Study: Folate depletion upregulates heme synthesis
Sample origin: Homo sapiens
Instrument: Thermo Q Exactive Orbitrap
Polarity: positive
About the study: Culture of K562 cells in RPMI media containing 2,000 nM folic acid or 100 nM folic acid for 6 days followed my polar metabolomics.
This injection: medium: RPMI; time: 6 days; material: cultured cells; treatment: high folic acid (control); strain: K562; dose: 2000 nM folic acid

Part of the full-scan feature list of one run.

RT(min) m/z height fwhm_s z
6.50 219.098 1.1e6 15 -
6.50 282.120 4.7e5 17 1
6.50 140.002 4.5e5 28 -
6.50 601.335 3.8e5 15 1
6.50 238.082 2.0e5 35 -
6.50 331.150 1.7e5 11 -
6.50 331.064 1.2e5 15 -
6.50 294.070 1.1e5 11 -
6.54 123.055 1.2e6 15 -
6.54 370.077 1.1e6 11 -
6.54 215.067 9.3e5 11 -
6.54 255.109 6.7e5 11 -
6.54 310.113 6.5e5 11 -
6.54 329.098 6.4e5 13 -
6.54 233.059 5.5e5 11 -
6.54 253.130 4.9e5 9 -
6.54 115.123 3.3e5 72 -
6.54 214.119 3.1e5 15 -
6.54 230.114 3.0e5 43 -
6.54 270.109 2.7e5 19 -
6.54 213.051 2.5e5 11 -
6.54 446.134 2.4e5 9 -
6.54 236.077 2.3e5 19 -
6.54 98.976 2.0e5 17 -
6.54 167.045 1.9e5 39 -
6.54 273.108 1.6e5 19 -
6.54 99.044 1.6e5 13 -
6.54 415.135 1.4e5 9 -
6.58 293.075 1.4e6 13 -
6.58 188.056 1.4e6 13 -
6.58 170.093 1.1e6 11 -
6.58 403.098 1.0e6 9 -
6.58 229.082 1.0e6 13 -
6.58 234.061 9.1e5 11 -
6.58 257.077 8.2e5 11 -
6.58 268.103 7.9e5 11 -
6.58 84.045 7.4e5 11 -
6.58 200.056 7.2e5 15 -
6.58 329.030 7.1e5 9 -
6.58 303.082 7.0e5 11 -
